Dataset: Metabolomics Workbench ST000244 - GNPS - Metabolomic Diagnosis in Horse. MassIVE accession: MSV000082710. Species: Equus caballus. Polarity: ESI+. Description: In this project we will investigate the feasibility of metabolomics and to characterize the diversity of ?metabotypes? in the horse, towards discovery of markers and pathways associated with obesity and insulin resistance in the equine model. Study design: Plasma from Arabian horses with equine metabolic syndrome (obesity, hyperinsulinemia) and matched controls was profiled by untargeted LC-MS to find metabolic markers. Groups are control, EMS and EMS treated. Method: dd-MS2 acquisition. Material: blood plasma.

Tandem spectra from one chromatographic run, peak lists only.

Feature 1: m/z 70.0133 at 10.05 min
69.0454:100 70.0657:74 70.0295:31 70.0406:20 69.9959:4

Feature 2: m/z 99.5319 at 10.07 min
57.0456:100 58.0298:3

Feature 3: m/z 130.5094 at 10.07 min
87.0047:100 96.0099:19 97.0101:18 113.9641:15 88.0048:14 77.9993:5 115.9644:2 86.0071:2 88.0237:2 106.0153:2 72.9379:1 116.9724:1

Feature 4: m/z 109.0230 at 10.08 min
87.0048:100 96.0100:30 86.0071:8 72.9379:4 77.9991:3 95.0124:2

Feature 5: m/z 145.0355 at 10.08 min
121.9666:100 122.0197:81 90.0203:32 81.0151:26 62.9300:23 97.0082:8 60.9586:7 84.9604:6 99.0253:6 89.0218:5 85.0404:5 145.0357:3 88.0240:3 80.0167:3 103.9560:3 60.0453:2 118.0654:2 59.0613:2

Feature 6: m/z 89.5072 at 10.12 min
72.0817:100 56.9657:33 72.0449:8 54.8033:6 52.7648:5

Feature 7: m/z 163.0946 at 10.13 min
100.0250:100 119.0719:99 118.0354:97 139.9828:45 135.0999:41 163.0959:39 140.0303:26 116.9669:24 122.0606:24 120.0759:8 82.0143:7 56.0283:7 96.0448:6

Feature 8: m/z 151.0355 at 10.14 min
87.0048:100 97.0103:81 88.0050:44 96.0101:22 88.0237:14 131.9745:12 128.0197:10 133.9751:10 106.0154:9 113.9641:9 111.0207:8 138.9803:6 115.9645:3 146.0307:3 100.0250:3 116.9725:2 105.0041:2 99.0142:2

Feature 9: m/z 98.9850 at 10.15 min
98.9849:100 57.0457:84 56.9656:10

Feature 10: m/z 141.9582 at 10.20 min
88.0237:100 79.0185:81 56.9656:19 97.0289:10 70.0131:8

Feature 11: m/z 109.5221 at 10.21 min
87.0048:100 96.0100:34 86.0071:4 72.9380:4 77.9993:3 90.9483:2

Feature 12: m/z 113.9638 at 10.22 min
71.0298:100 80.0350:49 62.0246:3 100.0248:3 89.0401:2 74.0608:2 91.0018:1 72.9379:1 90.9484:1 77.0300:1

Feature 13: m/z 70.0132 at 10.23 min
58.4824:100

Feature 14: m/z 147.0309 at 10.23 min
123.9649:100 124.0155:89 142.0258:21 64.9282:19 92.0188:7 147.0309:7 97.0084:7 122.0195:6 105.9547:3 121.9674:2 111.9951:2 83.0136:2 122.9702:2 82.9386:2 128.0715:1 82.9887:1 113.0602:1

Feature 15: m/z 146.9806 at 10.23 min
123.9649:100 124.0154:82 64.9282:22 142.0260:19 92.0192:6 146.9807:6 122.0199:6 121.9667:2 83.0134:2 97.0082:2 104.9086:2 118.0654:1 102.9899:1 111.9958:1 78.9980:1 116.0687:1 82.0660:1 66.0313:1

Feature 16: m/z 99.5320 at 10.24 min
57.0456:100 72.0359:3 59.0611:3 58.0295:3 75.9288:2

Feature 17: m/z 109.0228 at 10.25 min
87.0049:100 96.0102:29 86.0073:7 77.9996:4 72.9380:3 95.0125:2 90.9486:2

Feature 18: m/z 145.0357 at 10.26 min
121.9668:100 122.0199:63 90.0205:27 62.9301:24 81.0152:21 60.9587:7 97.0084:6 85.0405:6 84.9606:4 89.0220:4 79.0189:3 103.9563:3 99.0257:3 88.0240:3 60.0455:2 122.9706:2 145.0356:2 80.9404:1

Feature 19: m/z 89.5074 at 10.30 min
72.0813:100 56.9655:13 72.0450:13 57.9499:7

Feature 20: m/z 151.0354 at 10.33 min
87.0048:100 97.0102:95 88.0050:52 96.0100:22 113.9643:13 131.9750:12 106.0154:12 111.0209:12 128.0195:11 138.9808:9 88.0239:8 115.9647:8 133.9751:7 100.0249:7 146.0301:6 78.9998:5 116.9725:3 110.0205:3

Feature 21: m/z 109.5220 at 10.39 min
87.0046:100 96.0098:32 86.0070:5 72.9379:5 77.9992:3 90.9482:2 95.0123:2

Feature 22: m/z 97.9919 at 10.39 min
57.0456:100 56.0503:55 56.9657:14 58.0295:4

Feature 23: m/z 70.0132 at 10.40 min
54.5140:100

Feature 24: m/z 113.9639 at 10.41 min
71.0298:100 80.0350:47 62.0246:4 74.0607:3 100.0249:2 89.0403:2 91.0017:1 72.9378:1 94.0454:1

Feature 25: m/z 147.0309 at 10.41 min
123.9645:100 124.0151:62 142.0254:20 64.9280:19 147.0310:5 122.0191:5 105.9538:3 122.9700:3 92.0185:2 97.0081:2 100.0762:2 91.0107:2 121.9663:1 102.9895:1 124.9684:1 83.0134:1

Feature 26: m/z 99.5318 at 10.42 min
57.0456:100 82.9546:2 81.1070:2

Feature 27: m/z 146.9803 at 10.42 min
123.9646:100 124.0151:64 64.9281:21 142.0257:17 92.0186:6 146.9805:6 97.0080:5 122.0194:3 121.9662:2 105.9540:2 118.0655:2 83.0133:2 104.9081:1 124.9682:1 131.8798:1

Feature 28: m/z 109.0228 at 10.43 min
87.0046:100 96.0098:34 86.0070:9 77.9993:4 72.9379:3 95.0121:2 90.9481:2

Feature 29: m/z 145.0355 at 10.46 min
121.9666:100 122.0197:38 90.0203:31 62.9300:22 81.0151:19 60.9586:6 89.0221:5 88.0239:5 85.0405:5 99.0258:4 84.9606:4 97.0081:4 103.9562:3 80.0165:3 79.0186:3 56.9657:1 99.0447:1 122.9701:1

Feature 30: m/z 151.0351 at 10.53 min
87.0048:100 97.0101:89 88.0049:53 96.0099:20 106.0153:14 88.0236:12 111.0206:11 131.9748:11 115.9644:10 113.9642:9 133.9748:9 78.9997:8 128.0197:7 138.9804:6 77.9995:3 110.0206:3 116.9722:2 86.0074:2

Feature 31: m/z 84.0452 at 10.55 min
84.0451:100 56.0504:14

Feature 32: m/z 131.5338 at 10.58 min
87.0046:100 97.0100:70 88.0047:39 96.0098:26 98.0076:25 113.9639:15 89.0025:11 106.0151:10 115.9643:8 88.0236:6 77.9992:4 116.9722:4 107.0127:4 86.0186:3 77.0134:3 56.9656:3 78.9994:3 117.9597:2

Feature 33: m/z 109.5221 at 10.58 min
87.0045:100 96.0097:28 72.9377:3 86.0069:3 77.9991:3 90.9482:2

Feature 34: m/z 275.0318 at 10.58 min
235.1305:100 121.0287:42 195.0762:13 275.0329:12 211.9396:8 197.0446:8 167.0341:7 70.0370:7 92.0848:6 205.2417:6 168.0843:6 114.8725:6 87.8648:5

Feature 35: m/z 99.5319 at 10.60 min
57.0457:100 58.0296:4 58.0490:3 59.0614:3 67.9836:2

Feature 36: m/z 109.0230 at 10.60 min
87.0047:100 96.0099:33 86.0069:8 77.9993:4 72.9379:4 95.0123:3 90.9484:1

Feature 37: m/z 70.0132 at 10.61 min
58.9089:100 64.9885:94 51.7324:85 53.9155:82

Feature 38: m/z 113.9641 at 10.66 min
71.0300:100 80.0352:46 62.0246:4 100.0250:4 74.0609:3 91.0017:3 89.0405:2 94.0457:2 72.9379:1

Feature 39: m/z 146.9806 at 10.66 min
123.9648:100 124.0154:41 64.9282:19 142.0260:13 146.9807:7 92.0190:5 83.0136:2 122.0197:2 124.9686:2 122.9704:1 105.9543:1 118.0658:1 64.9557:1 97.0080:1 111.9961:1

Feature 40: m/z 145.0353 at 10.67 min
121.9664:100 122.0196:43 90.0202:23 62.9299:20 81.0150:18 85.0404:6 60.9585:5 99.0251:4 89.0216:4 97.0082:3 88.0238:3 80.0166:3 103.9561:2 79.0186:2 60.0453:2 56.9657:1 122.9701:1 145.0353:1

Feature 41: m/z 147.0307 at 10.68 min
123.9646:100 124.0151:56 64.9280:21 142.0256:14 122.0194:3 111.9948:2 147.0317:2 97.0081:2 105.9538:2 124.9678:2 92.0188:2 104.9083:2 121.9667:2 122.9695:2 83.0133:2 82.9382:1 81.8991:1 91.0107:1

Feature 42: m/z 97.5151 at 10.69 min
56.0504:100 56.9657:18 57.0456:11 57.0536:2

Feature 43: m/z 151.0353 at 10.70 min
97.0101:100 87.0046:75 88.0048:62 96.0099:22 106.0152:15 111.0208:12 131.9744:11 115.9644:9 138.9801:9 78.9993:8 133.9747:8 113.9639:7 128.0194:7 77.9994:7 81.0702:4 100.0251:3 110.0206:2 99.0136:2

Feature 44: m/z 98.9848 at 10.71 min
98.9844:100 57.0454:86 56.9656:5

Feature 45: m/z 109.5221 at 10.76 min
87.0047:100 96.0099:32 86.0070:5 72.9379:4 77.9995:3 90.9484:1

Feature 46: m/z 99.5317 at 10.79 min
57.0455:100 58.0296:3 72.0451:2 83.0864:2

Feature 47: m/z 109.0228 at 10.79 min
87.0047:100 96.0100:33 86.0070:7 77.9994:3 72.9380:3 95.0125:2 105.0150:1 90.9484:1

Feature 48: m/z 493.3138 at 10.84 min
493.3141:100 184.0738:17 181.2099:5 54.0507:4 240.2941:4 336.3778:4 245.0274:4 123.0134:4

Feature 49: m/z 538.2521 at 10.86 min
538.2495:100 502.2284:8 321.8363:7 50.9949:5

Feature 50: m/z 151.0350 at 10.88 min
97.0098:100 87.0044:77 88.0046:61 111.0203:16 96.0096:15 106.0150:13 133.9745:13 131.9739:11 115.9641:8 138.9798:8 113.9639:8 128.0185:7 78.9993:5 116.9721:2 99.0135:2 77.9991:2 110.0202:2 86.0070:1

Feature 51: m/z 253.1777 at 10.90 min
253.1780:100 177.0912:10 178.0941:2 211.0709:2

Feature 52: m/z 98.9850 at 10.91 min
98.9850:100 57.0457:90 56.9656:3 58.0297:3

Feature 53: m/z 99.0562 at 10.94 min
57.0456:100 99.0558:91 58.0297:3

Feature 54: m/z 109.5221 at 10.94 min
87.0047:100 96.0099:33 86.0071:5 72.9378:3 77.9992:3 90.9482:2 105.0149:2 95.0124:1

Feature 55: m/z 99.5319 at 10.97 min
57.0455:100 58.0295:4 58.0488:3 83.0132:3 55.0185:2 95.9286:2

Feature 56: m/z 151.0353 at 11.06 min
97.0102:100 88.0049:57 87.0048:49 106.0153:14 96.0101:13 111.0207:10 133.9750:10 115.9645:8 131.9745:7 138.9806:5 113.9641:5 78.9997:5 128.0198:4 116.9727:3 100.0250:2 110.0205:1 56.9658:1 99.0141:1

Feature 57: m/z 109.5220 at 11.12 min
87.0046:100 96.0098:30 72.9377:4 77.9992:4 86.0070:4 74.9983:2

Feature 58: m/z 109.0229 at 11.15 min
87.0046:100 96.0098:33 86.0069:10 77.9990:4 95.0121:3 72.9378:3 105.0151:2 90.9483:2 74.9980:2

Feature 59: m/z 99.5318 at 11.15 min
57.0456:100 58.0296:4 83.0135:2

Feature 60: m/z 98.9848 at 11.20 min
57.0456:100 98.9847:98 83.0133:2 56.9655:2

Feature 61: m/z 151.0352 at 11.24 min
97.0101:100 88.0049:60 87.0047:46 106.0153:13 111.0205:12 96.0100:10 115.9644:10 78.9996:9 138.9802:9 133.9751:8 131.9745:6 113.9643:6 116.9724:3 128.0196:3 99.0142:3 110.0205:1 110.0717:1 77.9994:1

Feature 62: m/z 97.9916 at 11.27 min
57.0454:100 56.0502:53 56.9655:8 58.0294:6

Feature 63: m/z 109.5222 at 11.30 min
87.0047:100 96.0100:33 86.0072:4 72.9380:3 77.9994:3 84.0037:2 90.9483:2

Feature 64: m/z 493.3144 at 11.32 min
493.3148:100 184.0728:14 186.1834:2 398.4838:2 205.8177:2 411.3473:2 142.0580:2

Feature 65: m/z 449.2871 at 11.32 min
449.2878:100 271.2061:13 414.3012:11 76.0400:4 321.2569:4 339.2670:4 175.1478:3 318.0186:3 118.9674:2 188.1258:2 146.9621:2 124.0736:2 71.0405:2

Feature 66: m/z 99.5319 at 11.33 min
57.0456:100 59.0612:3 58.0295:3 83.0861:2 83.0134:2 58.0658:2 73.0665:1

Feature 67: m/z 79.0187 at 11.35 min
60.0453:100 52.0191:85 55.7267:36

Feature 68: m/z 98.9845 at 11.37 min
57.0457:100 98.9849:95 56.9658:3 56.9354:2 56.0505:2 85.8831:1

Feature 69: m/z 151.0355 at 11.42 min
97.0101:100 88.0048:59 87.0047:32 111.0206:15 106.0152:13 115.9645:12 133.9748:11 78.9995:7 138.9801:7 96.0100:6 131.9742:5 116.9725:3 113.9641:3 128.0196:1 120.0257:1 95.0863:1 110.0201:1 109.0763:1

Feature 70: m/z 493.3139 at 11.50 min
493.3143:100 184.0740:14 410.9735:2 270.0701:2 339.0095:2 67.9883:2 87.0336:2 107.8546:2

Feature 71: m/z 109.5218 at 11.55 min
87.0044:100 96.0096:36 77.9986:5 72.9377:4 86.0067:3 74.9981:3 84.0035:3 98.0138:1

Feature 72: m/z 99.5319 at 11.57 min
57.0456:100 58.0295:3 83.0132:3 58.0488:2 59.0611:2 75.0421:2 72.0451:1 55.0188:1

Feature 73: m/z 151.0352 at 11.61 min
97.0101:100 88.0049:65 87.0046:25 111.0207:15 106.0153:12 115.9645:10 133.9749:10 138.9803:8 96.0098:6 78.9994:6 116.9724:4 131.9745:3 113.9641:3 128.0196:2 120.0258:2

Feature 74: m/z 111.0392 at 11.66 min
87.0045:100 97.0101:57 96.0097:52 88.0046:24 98.0075:20 106.0149:6 89.0021:6 59.0850:3
